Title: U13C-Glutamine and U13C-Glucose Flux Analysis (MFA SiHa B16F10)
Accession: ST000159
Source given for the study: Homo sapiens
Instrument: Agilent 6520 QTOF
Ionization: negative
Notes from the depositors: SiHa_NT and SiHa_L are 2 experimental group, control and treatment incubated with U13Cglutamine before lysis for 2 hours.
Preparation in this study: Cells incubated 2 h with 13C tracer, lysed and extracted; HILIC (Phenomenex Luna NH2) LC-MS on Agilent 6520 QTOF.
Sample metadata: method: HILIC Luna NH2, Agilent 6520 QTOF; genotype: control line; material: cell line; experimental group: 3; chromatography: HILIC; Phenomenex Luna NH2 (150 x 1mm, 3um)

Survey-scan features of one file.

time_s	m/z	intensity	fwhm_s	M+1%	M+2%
82	134.972	1.1e3	34	-	-
83	356.993	1.5e3	39	-	-
85	177.039	1.7e3	17	-	-
86	443.130	1.7e3	89	-	-
87	261.057	1.3e3	67	-	-
88	212.077	1.1e3	74	-	-
89	442.135	1.2e3	59	-	-
90	209.068	1.1e3	39	-	-
93	465.165	1.6e3	8	-	-
95	272.104	1.2e3	14	-	-
96	599.231	1.6e3	102	-	-
98	192.067	1.1e3	10	-	-
100	257.925	1.1e3	42	-	-
102	332.269	1.1e3	19	-	-
103	211.079	2.4e3	13	-	-
103	392.290	2.4e3	56	-	-
106	352.859	1.2e3	9	-	-
108	254.961	1.2e3	10	-	-
109	209.067	1.2e3	6	-	-
109	286.104	1.1e3	7	-	-
112	249.033	2.2e3	21	-	-
114	339.035	1.5e3	18	-	-
114	248.044	1.2e3	18	-	-
115	177.042	2.1e3	60	-	-
115	329.094	1.5e3	19	-	-
116	291.103	1.5e3	16	-	-
116	347.095	1.5e3	6	-	-
116	388.136	1.4e3	14	-	-
116	306.073	1.2e3	21	-	-
117	326.029	1.5e3	32	-	-
117	331.101	1.5e3	8	-	-
117	334.140	1.5e3	14	-	-
117	361.188	1.3e3	15	-	-
117	389.120	1.3e3	14	-	-
118	312.989	1.4e3	11	-	-
119	194.938	3.5e3	88	-	-
119	249.037	2.9e3	20	-	-
119	275.106	2.3e3	27	-	-
119	233.925	2.0e3	10	-	-
119	304.062	1.8e3	11	-	-
